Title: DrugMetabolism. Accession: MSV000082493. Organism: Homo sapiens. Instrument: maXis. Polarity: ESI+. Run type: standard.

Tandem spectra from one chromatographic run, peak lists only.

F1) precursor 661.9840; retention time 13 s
[659.981:1.000]|[226.954:0.323]|[661.983:0.145]|[320.880:0.140]|[256.912:0.134]|[342.904:0.119]|[618.690:0.103]|[300.922:0.101]|[465.936:0.098]|[478.861:0.098]|[283.906:0.096]|[466.853:0.096]|[355.120:0.088]|[438.819:0.083]|[561.822:0.083]|[83.021:0.078]|[350.806:0.078]|[444.876:0.078]|[472.915:0.078]|[399.912:0.075]|[642.754:0.075]|[308.971:0.072]

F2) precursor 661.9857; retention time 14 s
[659.990:1.000]|[622.033:0.431]|[661.992:0.166]|[594.819:0.107]|[412.849:0.094]|[612.825:0.094]|[392.852:0.092]|[505.797:0.092]|[506.737:0.089]|[175.954:0.087]|[506.857:0.087]|[642.771:0.079]|[268.936:0.077]|[501.851:0.074]|[586.772:0.074]|[446.777:0.071]|[550.816:0.071]|[587.324:0.071]|[335.184:0.066]|[452.785:0.066]|[564.812:0.066]|[566.737:0.066]

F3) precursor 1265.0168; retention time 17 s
[644.013:1.000]|[645.013:0.264]|[646.040:0.168]|[1191.555:0.090]|[872.622:0.076]|[965.107:0.069]|[623.790:0.062]|[582.871:0.060]|[643.550:0.060]|[959.657:0.060]|[1208.330:0.060]|[883.633:0.057]|[998.094:0.053]|[1190.640:0.051]|[1122.611:0.046]|[434.343:0.041]

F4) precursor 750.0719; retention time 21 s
[129.050:1.000]|[705.977:0.213]|[644.996:0.173]|[129.002:0.156]|[490.911:0.118]|[158.962:0.115]|[600.969:0.109]|[607.727:0.107]|[673.715:0.098]|[458.818:0.095]|[644.024:0.084]|[724.005:0.081]|[639.275:0.078]|[486.786:0.072]|[602.017:0.066]|[622.015:0.061]|[634.045:0.061]|[713.902:0.061]|[629.813:0.055]|[516.871:0.052]

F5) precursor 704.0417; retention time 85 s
[644.012:1.000]|[645.019:0.122]|[646.018:0.043]

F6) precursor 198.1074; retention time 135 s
[198.108:1.000]|[138.067:0.129]|[79.935:0.010]|[159.015:0.009]|[86.065:0.008]|[175.807:0.008]|[159.190:0.006]

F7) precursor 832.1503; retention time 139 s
[211.132:1.000]|[644.009:0.706]|[212.134:0.375]|[645.026:0.166]|[644.074:0.150]|[212.979:0.106]|[698.765:0.103]|[338.107:0.094]|[588.837:0.094]|[668.960:0.091]|[710.083:0.088]|[226.955:0.084]|[568.902:0.084]|[556.692:0.078]|[728.525:0.075]|[666.760:0.072]|[632.621:0.069]|[654.812:0.069]|[776.005:0.069]|[614.280:0.062]|[209.108:0.056]|[558.815:0.053]

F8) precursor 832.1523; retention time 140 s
[211.133:1.000]|[644.024:0.618]|[829.037:0.109]|[158.964:0.082]|[344.883:0.082]|[645.003:0.082]|[209.054:0.077]|[207.110:0.073]|[623.481:0.073]|[626.822:0.073]|[762.722:0.073]|[811.210:0.064]|[85.075:0.061]|[474.876:0.061]|[634.814:0.059]|[288.921:0.057]|[597.089:0.057]|[620.883:0.055]|[452.880:0.050]|[733.778:0.050]|[334.831:0.041]|[509.814:0.041]

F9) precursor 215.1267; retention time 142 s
[215.126:1.000]|[84.959:0.072]|[127.006:0.055]

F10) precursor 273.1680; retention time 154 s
[273.167:1.000]|[137.134:0.092]|[225.786:0.086]|[194.957:0.083]|[232.928:0.064]

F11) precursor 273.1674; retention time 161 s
[273.169:1.000]|[249.902:0.093]|[210.120:0.067]|[169.078:0.061]|[268.947:0.050]|[137.000:0.035]

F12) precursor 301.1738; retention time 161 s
[301.175:1.000]|[286.150:0.127]|[271.126:0.065]|[299.154:0.020]|[272.131:0.019]|[287.154:0.017]|[258.950:0.015]|[243.135:0.014]|[151.086:0.013]|[262.051:0.012]|[285.139:0.011]|[244.138:0.011]|[296.802:0.010]|[274.168:0.010]|[198.941:0.009]|[286.062:0.009]|[215.115:0.008]|[258.144:0.008]|[270.153:0.008]|[150.089:0.006]|[242.899:0.006]

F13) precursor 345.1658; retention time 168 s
[345.163:1.000]|[198.057:0.128]|[298.120:0.080]|[330.141:0.078]|[168.104:0.070]|[314.140:0.043]|[285.139:0.041]|[283.086:0.036]|[176.058:0.035]|[313.136:0.034]|[300.130:0.028]|[199.069:0.027]|[328.946:0.023]|[312.129:0.022]|[180.051:0.021]

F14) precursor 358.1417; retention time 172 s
[358.144:1.000]|[285.141:0.294]|[301.176:0.126]|[300.168:0.101]|[299.167:0.093]|[152.094:0.091]|[270.163:0.073]|[356.076:0.073]|[286.148:0.071]|[257.158:0.059]|[288.911:0.053]|[121.091:0.051]|[165.099:0.051]|[82.944:0.044]|[122.090:0.033]

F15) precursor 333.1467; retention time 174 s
[333.145:1.000]|[331.135:0.571]|[300.161:0.232]|[182.066:0.222]|[250.933:0.128]|[151.100:0.113]|[202.966:0.100]|[258.133:0.100]|[298.164:0.094]|[183.056:0.092]|[213.124:0.086]|[283.133:0.077]|[194.862:0.069]|[232.910:0.069]|[186.920:0.054]|[150.090:0.052]|[331.019:0.052]|[120.082:0.050]|[273.700:0.050]|[291.009:0.046]|[271.129:0.042]|[318.137:0.042]

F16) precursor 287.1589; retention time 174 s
[287.162:1.000]|[265.087:0.090]|[272.145:0.085]|[163.081:0.078]|[203.005:0.071]|[248.918:0.071]|[270.255:0.068]|[203.111:0.064]|[244.138:0.059]|[267.271:0.052]|[214.997:0.050]

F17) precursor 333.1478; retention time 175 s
[333.146:1.000]|[331.139:0.345]|[182.063:0.285]|[150.092:0.107]|[301.170:0.089]|[172.052:0.056]|[176.990:0.041]|[180.047:0.041]|[194.087:0.040]|[203.172:0.040]|[299.164:0.040]|[115.040:0.037]|[304.918:0.037]|[78.899:0.036]|[300.170:0.034]|[212.980:0.031]|[281.112:0.029]|[300.114:0.027]|[298.147:0.026]|[214.174:0.023]|[268.827:0.020]|[152.084:0.017]

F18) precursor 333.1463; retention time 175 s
[333.151:1.000]|[331.131:0.661]|[182.063:0.547]|[168.098:0.269]|[331.204:0.205]|[232.928:0.181]|[183.067:0.173]|[149.070:0.123]|[310.206:0.123]|[300.175:0.109]|[78.038:0.107]|[152.090:0.107]|[148.023:0.101]|[150.093:0.101]|[331.022:0.101]|[252.765:0.093]|[273.023:0.091]|[120.084:0.088]|[213.070:0.088]|[272.151:0.088]|[290.890:0.088]|[230.987:0.085]

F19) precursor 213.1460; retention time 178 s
[213.142:1.000]|[195.135:0.213]|[142.016:0.137]|[202.085:0.108]|[179.099:0.102]|[180.886:0.092]|[189.005:0.092]|[151.940:0.078]|[131.929:0.070]|[197.112:0.059]|[80.994:0.051]|[194.949:0.046]

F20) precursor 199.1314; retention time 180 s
[199.132:1.000]|[176.969:0.103]|[120.975:0.060]

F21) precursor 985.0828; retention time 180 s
[364.065:1.000]|[644.017:0.320]|[365.068:0.242]|[804.837:0.107]|[366.070:0.098]|[592.706:0.093]|[873.274:0.093]|[172.994:0.090]|[510.950:0.087]|[226.945:0.084]|[544.849:0.084]|[776.556:0.084]|[370.102:0.081]|[525.052:0.079]|[695.400:0.079]|[855.738:0.079]|[651.777:0.076]|[942.854:0.076]|[406.874:0.073]|[334.058:0.070]|[787.710:0.067]|[877.797:0.065]

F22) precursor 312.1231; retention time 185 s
[312.124:1.000]|[83.020:0.060]|[261.141:0.056]|[274.953:0.055]|[157.985:0.053]|[213.011:0.052]|[272.900:0.049]|[252.949:0.046]|[275.141:0.043]|[167.040:0.041]|[277.160:0.041]|[211.944:0.039]|[310.091:0.032]|[210.864:0.028]|[290.983:0.025]|[252.807:0.022]

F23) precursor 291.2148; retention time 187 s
[291.217:1.000]|[239.093:0.122]|[249.099:0.122]|[251.071:0.114]|[272.263:0.099]|[215.144:0.096]|[173.010:0.093]|[137.005:0.067]|[206.933:0.067]|[213.133:0.064]|[265.135:0.055]

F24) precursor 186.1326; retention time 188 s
[163.116:1.000]|[145.101:0.226]|[181.123:0.187]|[127.094:0.155]|[75.025:0.118]|[180.015:0.111]|[128.098:0.093]|[109.046:0.088]|[99.061:0.084]|[127.060:0.081]|[162.010:0.074]|[164.116:0.061]

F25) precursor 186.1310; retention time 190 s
[163.115:1.000]|[127.094:0.435]|[145.104:0.328]|[144.987:0.307]|[181.124:0.293]|[186.132:0.277]|[164.112:0.187]|[163.946:0.128]|[182.099:0.101]|[117.073:0.091]|[75.025:0.088]|[161.111:0.088]|[176.102:0.088]|[94.038:0.069]|[181.975:0.059]|[121.069:0.048]|[163.081:0.048]

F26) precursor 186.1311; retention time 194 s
[163.117:1.000]|[145.102:0.403]|[75.027:0.296]|[186.131:0.284]|[182.128:0.272]|[181.124:0.265]|[144.990:0.153]|[127.095:0.146]|[135.947:0.138]|[93.038:0.107]|[125.984:0.086]|[89.040:0.084]|[164.056:0.076]|[109.044:0.072]|[183.125:0.069]|[126.928:0.067]|[163.004:0.062]|[161.096:0.060]|[164.109:0.060]|[181.093:0.053]

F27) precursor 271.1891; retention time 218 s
[271.190:1.000]|[255.164:0.216]|[195.139:0.097]|[74.986:0.085]|[227.957:0.066]|[137.056:0.044]

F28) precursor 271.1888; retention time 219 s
[271.190:1.000]|[255.161:0.107]|[121.065:0.052]|[125.101:0.041]|[139.075:0.041]|[173.143:0.037]|[210.972:0.037]|[200.935:0.029]|[158.167:0.025]|[195.137:0.021]

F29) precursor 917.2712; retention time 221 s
[296.257:1.000]|[297.263:0.148]|[298.266:0.098]|[849.763:0.054]|[904.913:0.052]|[588.651:0.046]|[559.998:0.044]|[831.899:0.043]|[858.894:0.040]|[753.925:0.038]|[765.563:0.038]|[881.620:0.038]|[741.535:0.036]|[861.012:0.035]|[705.735:0.034]|[895.911:0.032]|[848.852:0.031]

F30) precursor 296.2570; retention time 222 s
[296.256:1.000]|[232.921:0.126]|[258.962:0.126]|[103.015:0.114]|[85.063:0.108]|[158.962:0.093]|[159.084:0.093]|[237.143:0.090]|[274.942:0.084]|[155.144:0.072]|[294.241:0.066]|[119.083:0.060]
